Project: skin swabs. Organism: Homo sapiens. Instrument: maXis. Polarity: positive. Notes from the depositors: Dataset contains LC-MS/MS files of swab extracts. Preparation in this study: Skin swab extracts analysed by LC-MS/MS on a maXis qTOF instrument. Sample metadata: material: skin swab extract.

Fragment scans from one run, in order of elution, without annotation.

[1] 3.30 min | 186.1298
strong (>30%): 127.094 128.117 130.125 145.100 158.116 163.115 181.127
medium (5-30%): 145.955 168.101

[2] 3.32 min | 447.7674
strong (>30%): 193.050 431.186
medium (5-30%): 102.070 133.080 144.069 147.044 177.105 188.104 210.116 217.104 219.123 221.138 232.129 237.075 265.160 276.153 370.154 439.247

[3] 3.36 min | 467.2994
strong (>30%): 89.062 133.085 166.087 177.110 221.137 450.279
medium (5-30%): 115.074 177.140 262.177 287.180 397.238 404.012 451.276 458.750 458.785 459.284 461.265 461.772

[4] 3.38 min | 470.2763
strong (>30%): 89.059 133.083 177.112 221.143 439.762 454.851 458.776 461.260 461.765 470.276
medium (5-30%): 103.072 131.067 147.064 188.101 276.161 298.168 357.155 371.231

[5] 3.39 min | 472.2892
strong (>30%): 89.058 133.084 177.110
medium (5-30%): 102.067 103.036 103.074 117.088 124.080 130.084 131.067 147.115 191.092 219.127 221.139 265.162 309.188 441.271 465.785

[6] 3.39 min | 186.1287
strong (>30%): 163.113
medium (5-30%): 143.089 145.085 145.106 145.952 167.102 169.096 181.129 186.131
weak (<5%): 159.119

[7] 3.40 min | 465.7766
strong (>30%): 227.099 415.254 463.253
medium (5-30%): 113.058 121.080 147.062 163.147 176.098 180.886 209.104 333.164 333.943 344.229 409.138 423.955 427.101 450.276 464.249

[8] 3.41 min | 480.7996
strong (>30%): 89.058 133.089 177.110 210.115 221.128 228.123 269.133 472.293
medium (5-30%): 117.052 131.063 239.138 243.150 327.691 388.935 411.948 450.748 459.285 472.762

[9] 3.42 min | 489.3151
strong (>30%): 89.059 133.085 177.111 193.048 221.137 237.074 475.217
medium (5-30%): 89.046 103.076 191.126 281.100 353.223 397.246 457.202 471.315 472.317 480.805 489.313

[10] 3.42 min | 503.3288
strong (>30%): 89.059 133.084 177.112 501.253
medium (5-30%): 103.039 113.057 175.186 187.100 221.135 232.131 254.790 271.115 295.694 409.218 440.887 495.310 495.727 501.760

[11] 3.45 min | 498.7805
strong (>30%): 497.199
medium (5-30%): 128.070 131.058 161.118 177.114 179.012 203.136 211.015 341.913 349.025 356.865 393.077 422.266 440.009 442.874 470.248 490.249 490.398

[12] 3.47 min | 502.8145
strong (>30%): 103.040 133.085 184.101 199.123 349.021 485.290
medium (5-30%): 87.036 177.118 188.118 191.085 193.048 221.137 253.121 287.155 310.199 367.198 472.286 493.827

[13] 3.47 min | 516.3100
strong (>30%): 89.057 133.084 177.112 221.138
medium (5-30%): 107.049 117.087 124.021 134.090 191.130 193.048 199.129 219.136 222.146 237.083 243.148 265.165 333.062 516.308

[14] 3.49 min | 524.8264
strong (>30%): 89.058 133.085
medium (5-30%): 103.040 117.090 131.066 140.075 163.095 187.028 221.138 239.157 265.167 279.972 307.175 316.776 323.161 453.227 509.202 516.816

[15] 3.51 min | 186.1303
strong (>30%): 163.118 186.127
medium (5-30%): 75.025 127.099 130.124 145.099 163.938 181.101 181.123 181.952
weak (<5%): 163.961

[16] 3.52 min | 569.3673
strong (>30%): 133.083 135.088 157.966 176.104 177.109 193.042 276.142 293.257 295.685 321.130 333.056 465.031 507.828 546.842 561.338 561.365 564.121 569.371

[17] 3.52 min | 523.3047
strong (>30%): 103.040 121.097 131.070 133.083 147.100 199.118 228.119 283.176 289.881 325.167 349.177 383.182 399.242 482.820 498.488 507.501 516.324 521.270

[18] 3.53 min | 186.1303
strong (>30%): 163.112 186.128
medium (5-30%): 93.040 97.101 118.028 145.105 163.169 163.960 164.120 181.124

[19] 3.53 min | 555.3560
strong (>30%): 103.038 133.085 177.109 221.139
medium (5-30%): 102.069 124.082 160.139 177.155 235.118 238.135 265.164 411.220 495.895 503.316 524.858 547.339 549.833 553.828

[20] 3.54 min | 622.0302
strong (>30%): 622.025
medium (5-30%): 133.087 175.096 287.939 290.917 300.035 455.983 456.989 539.999 558.007 620.417
weak (<5%): 204.070 332.934 336.941 414.001 494.969 590.626 595.183

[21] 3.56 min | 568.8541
strong (>30%): 89.059 133.085 155.096 177.112 472.298 567.295
medium (5-30%): 133.103 135.092 146.098 158.970 188.107 238.160 298.162 317.046 331.186 349.180 560.851 563.286

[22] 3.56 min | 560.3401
strong (>30%): 89.058 133.083 177.112 221.136
medium (5-30%): 147.098 175.094 183.108 191.093 222.137 237.147 243.155 256.962 265.165 309.188 399.242 402.126 496.896 552.841

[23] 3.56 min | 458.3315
strong (>30%): 205.137 441.307 458.329
medium (5-30%): 104.075 147.099 161.117 177.119 193.041 217.100 220.128 220.862 247.186 311.181 438.276 441.124 442.308 453.115 456.711

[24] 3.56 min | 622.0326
strong (>30%): 622.028
medium (5-30%): 194.056 373.963 540.015 556.252 620.422
weak (<5%): 133.086 221.140 249.917 263.943 265.163 316.038 331.943 433.990 533.098 558.034 589.132 618.863

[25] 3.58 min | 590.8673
strong (>30%): 89.058 133.084 177.110 221.137
medium (5-30%): 103.040 178.113 193.051 235.119 237.076 252.165 265.165 283.175 309.185 384.763 441.275 582.350 589.310 590.866

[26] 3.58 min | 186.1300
strong (>30%): 163.114 181.126 186.128
medium (5-30%): 98.044 127.089 133.101 145.101 163.159 163.946 164.120 181.169 182.131
weak (<5%): 95.048

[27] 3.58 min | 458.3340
strong (>30%): 103.072 115.061 117.088 191.122 441.306 458.335
medium (5-30%): 135.079 147.101 162.121 229.071 231.125 243.052 254.126 336.224 358.241 411.251 419.962 442.306

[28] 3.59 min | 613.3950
strong (>30%): 133.083 139.074 177.110 265.163 604.871 613.388
medium (5-30%): 166.100 175.097 246.130 298.166 307.701 317.705 432.274 510.933 584.075 610.047 610.298 611.421

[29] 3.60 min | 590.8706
strong (>30%): 89.056 133.086 265.168 573.340
medium (5-30%): 113.060 117.087 134.086 155.098 178.106 191.090 211.021 243.157 260.888 276.874 305.152 336.015 493.072 509.578

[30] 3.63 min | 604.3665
strong (>30%): 133.086 177.111 219.128 265.165
medium (5-30%): 157.961 190.124 194.909 199.121 221.142 357.062 401.226 474.283 538.336 549.819 553.238 582.868 601.316 604.365

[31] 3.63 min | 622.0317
strong (>30%): 622.030
medium (5-30%): 87.043 103.035 133.085 177.112 193.049 254.138 317.716 325.137 393.970 477.990 539.997 578.614 604.393 608.295 612.881 613.395 620.419

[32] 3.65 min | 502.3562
strong (>30%): 103.073 132.069 133.092 147.101 169.994 191.125 195.131 205.152 207.017 291.177 319.094 320.186 427.280 441.007 458.660 485.336 486.332 500.297

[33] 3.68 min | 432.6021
strong (>30%): 133.084
medium (5-30%): 89.057 169.051 176.094 177.113 178.124 181.070 190.141 192.959 193.050 228.093 228.121 261.173 266.167 350.189 373.204 379.826 393.951

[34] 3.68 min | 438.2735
strong (>30%): 89.057 133.082 135.100 177.112 188.095 219.134 245.136 415.253
medium (5-30%): 87.041 89.086 101.058 117.086 210.121 310.200 311.029 393.220 418.092 419.239

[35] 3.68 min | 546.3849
strong (>30%): 147.101 529.355 546.384
medium (5-30%): 101.053 117.092 145.083 156.041 189.116 263.190 392.871 393.147 411.233 415.508 467.234 519.120 529.562 543.319 544.339

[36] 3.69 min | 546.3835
strong (>30%): 89.062 147.098 529.360 546.385
medium (5-30%): 102.058 130.094 133.083 159.098 161.105 175.033 193.043 205.142 250.163 293.209 351.231 409.233 453.305 504.754

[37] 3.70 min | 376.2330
strong (>30%): 102.067 173.112 188.127 189.126 217.119 241.196 295.863 299.189 331.216 358.223 360.249
medium (5-30%): 189.820 206.131 247.168 315.190 330.104 352.868 358.176

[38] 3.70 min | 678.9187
strong (>30%): 89.059 133.083 177.113 678.913
medium (5-30%): 103.041 113.057 134.084 147.098 154.043 199.120 227.082 283.181 308.115 317.705 363.184 413.181 420.199 523.905

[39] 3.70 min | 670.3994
strong (>30%): 87.042 89.060 133.084 161.115 177.109 221.136 243.151 265.165 362.227 384.688 406.264 459.267 522.068 622.031 634.314 659.482 668.331 670.409

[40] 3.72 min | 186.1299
strong (>30%): 127.092 163.114 186.132
medium (5-30%): 75.020 90.045 103.044 116.048 128.089 141.101 142.084 143.056 145.104 147.079 164.114 181.119 181.135 182.128
weak (<5%): 163.145

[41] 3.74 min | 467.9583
strong (>30%): 133.083 146.091 177.107 197.124 215.124 265.166 309.186
medium (5-30%): 87.058 103.035 139.083 166.088 195.123 337.138 347.178 368.823 375.073 448.771 453.272

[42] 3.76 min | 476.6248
strong (>30%): 89.059 133.085 177.111 265.158
medium (5-30%): 90.064 107.083 116.077 117.109 124.080 155.094 159.100 199.121 233.134 283.144 288.172 357.222 402.733 415.266

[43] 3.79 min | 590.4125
strong (>30%): 87.039 293.203 337.219 394.189 511.621 590.409
medium (5-30%): 89.059 117.055 133.085 177.111 240.103 245.160 297.196 337.064 363.224 377.189 552.162 582.014

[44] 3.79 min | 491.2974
strong (>30%): 87.039 133.084 177.113 180.175 221.136 265.163 470.004
medium (5-30%): 80.054 135.105 147.101 199.120 261.128 269.105 326.883 361.731 363.118 440.281 483.262

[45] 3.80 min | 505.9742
strong (>30%): 133.083 177.111
medium (5-30%): 88.057 89.056 89.078 144.076 146.092 147.097 155.097 163.093 166.104 237.128 309.216 327.193 350.160 371.224 459.301 485.307

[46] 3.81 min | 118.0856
strong (>30%): 118.085
weak (<5%): 91.054

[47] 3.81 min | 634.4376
strong (>30%): 133.084 634.437
medium (5-30%): 103.076 116.993 129.055 163.076 191.119 235.151 259.143 278.964 303.137 395.261 414.964 441.203 453.298 536.847 624.309 632.422

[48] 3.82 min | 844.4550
strong (>30%): 193.048 237.077 844.447
medium (5-30%): 140.068 187.068 194.050 210.171 281.097 325.122 413.174 465.320 484.255 626.260 762.280 762.967 777.018 828.409 841.336

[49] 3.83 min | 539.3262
strong (>30%): 89.058 133.084 177.109
medium (5-30%): 117.089 166.088 168.107 186.046 199.134 221.141 232.130 243.153 254.143 265.159 283.166 295.683 309.185 441.274 534.315

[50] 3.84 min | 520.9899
strong (>30%): 89.056 133.084 177.108 495.754
medium (5-30%): 80.053 102.069 130.087 155.100 164.100 203.120 219.113 221.132 227.106 228.122 231.866 243.159 313.204 519.031

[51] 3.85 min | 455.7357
strong (>30%): 193.049
medium (5-30%): 89.053 133.084 150.029 178.930 199.073 205.142 228.128 229.121 237.075 238.088 317.170 371.221 405.092 412.907 438.210 444.178 447.226

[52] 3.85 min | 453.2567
strong (>30%): 193.050
medium (5-30%): 89.057 124.085 148.097 149.032 221.118 229.124 237.078 238.070 248.095 274.177 306.996 375.110 397.270 417.248 431.132 447.217 450.938

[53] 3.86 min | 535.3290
strong (>30%): 87.044 89.057 124.082 131.065 133.085 145.050 146.090 155.095 177.109 178.218 199.123 228.120 243.149 247.099 327.216 441.280 514.253
medium (5-30%): 170.041

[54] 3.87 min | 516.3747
strong (>30%): 103.073 147.098 228.120 499.344 516.381
medium (5-30%): 89.056 98.983 133.090 176.988 220.029 242.087 257.103 271.198 275.152 321.236 385.067 435.297 437.229

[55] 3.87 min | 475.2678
strong (>30%): 193.049 237.075
medium (5-30%): 87.047 133.083 134.121 139.048 177.087 188.105 232.136 238.078 243.156 265.157 276.162 305.173 395.963 442.719 466.765 467.251

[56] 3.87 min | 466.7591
strong (>30%): 193.049 237.073
medium (5-30%): 89.060 103.039 133.063 133.093 139.030 150.026 156.045 167.106 177.108 188.127 195.053 195.131 302.106 313.136 401.139 450.254

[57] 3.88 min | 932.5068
strong (>30%): 193.047 237.075 932.512
medium (5-30%): 166.046 187.109 244.130 249.159 343.203 466.163 691.113 720.971 757.188 844.769 887.425 908.351 911.833 929.402 930.986

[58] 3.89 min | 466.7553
strong (>30%): 133.086 177.111 194.051 198.083 237.073 281.099 309.191 331.192 427.244 430.186
medium (5-30%): 89.059 139.040 343.083 353.214 428.991 445.146 448.285 465.209

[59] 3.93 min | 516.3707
strong (>30%): 193.050 210.115
medium (5-30%): 113.056 133.084 149.021 177.047 191.130 203.071 219.116 233.131 260.029 369.160 370.164 487.270 499.342 510.761 511.295 514.353

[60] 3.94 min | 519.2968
strong (>30%): 193.049 237.077
medium (5-30%): 103.074 133.082 150.028 161.120 210.115 221.149 228.112 238.077 239.079 266.069 328.154 355.990 372.676 499.345 511.297 513.242

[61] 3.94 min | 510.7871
strong (>30%): 193.048 237.072
medium (5-30%): 99.860 113.981 119.003 131.064 145.100 161.115 177.111 199.007 221.140 233.063 381.690 435.137 450.693 476.255 504.262 509.222

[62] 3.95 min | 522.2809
strong (>30%): 193.048 237.079 519.310
medium (5-30%): 102.066 188.100 192.037 193.020 221.132 228.119 265.166 283.189 319.136 369.146 488.149 503.273 513.249 520.293 522.287

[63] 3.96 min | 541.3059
strong (>30%): 193.047 237.073
medium (5-30%): 133.084 149.023 177.110 254.010 271.091 341.153 383.244 416.182 423.174 427.715 498.497 498.985 524.280 532.799 533.812 535.273

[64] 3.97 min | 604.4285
strong (>30%): 604.426
medium (5-30%): 101.061 103.054 103.070 148.106 161.122 216.033 231.147 268.815 287.927 293.203 314.867 454.269 587.398 589.398 591.342 602.428 602.835

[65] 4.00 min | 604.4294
strong (>30%): 87.040 191.136 249.085 321.196 397.242 563.065 570.036 587.426 601.388 602.407 604.438
medium (5-30%): 177.111 346.196 401.131 419.044 467.309 548.164 583.324

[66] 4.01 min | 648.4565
strong (>30%): 133.085 648.452
medium (5-30%): 147.100 177.192 219.994 221.083 240.117 293.198 337.215 346.238 380.921 419.051 426.167 456.077 480.256 502.202 524.323 631.478

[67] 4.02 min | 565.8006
strong (>30%): 193.047 237.077
medium (5-30%): 89.061 133.083 149.061 155.099 238.083 281.106 313.202 321.162 331.120 336.110 433.995 471.963 532.257 533.017 539.735 555.344

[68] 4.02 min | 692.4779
strong (>30%): 133.084 177.112 191.123 219.125 692.473
medium (5-30%): 89.050 135.099 144.079 147.059 199.127 204.053 219.157 228.119 253.162 288.938 659.367 689.714 690.466

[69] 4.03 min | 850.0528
strong (>30%): 209.105 227.171 276.966 311.172 351.115 427.936 446.024 526.984 579.278 584.946 592.296 771.371 787.433 808.001 809.003 846.251 847.458 850.065

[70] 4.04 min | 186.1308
strong (>30%): 130.126 145.104 163.113 164.115 186.128
medium (5-30%): 97.099 117.931 127.091 143.958 146.104 167.141 181.110

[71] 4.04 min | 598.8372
strong (>30%): 193.049 237.074 238.075
medium (5-30%): 147.072 149.025 177.114 183.171 193.018 235.062 266.122 307.210 323.116 357.130 388.164 522.745 580.153 595.804 597.279

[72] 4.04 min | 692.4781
strong (>30%): 692.478
medium (5-30%): 102.069 103.073 133.084 177.116 179.128 194.052 228.123 329.248 385.050 483.279 489.274 620.361 627.750 656.693 676.459 689.481 690.454

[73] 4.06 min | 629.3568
strong (>30%): 193.045 237.067 629.355
medium (5-30%): 85.059 154.051 155.088 177.102 238.080 249.144 267.091 325.127 394.689 580.620 617.522 620.848 621.332 623.344 623.823

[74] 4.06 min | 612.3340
strong (>30%): 177.112 193.046 237.076 325.126
medium (5-30%): 118.092 131.059 133.093 144.073 194.057 195.049 222.115 281.108 326.130 369.173 438.214 522.402 609.356 610.347
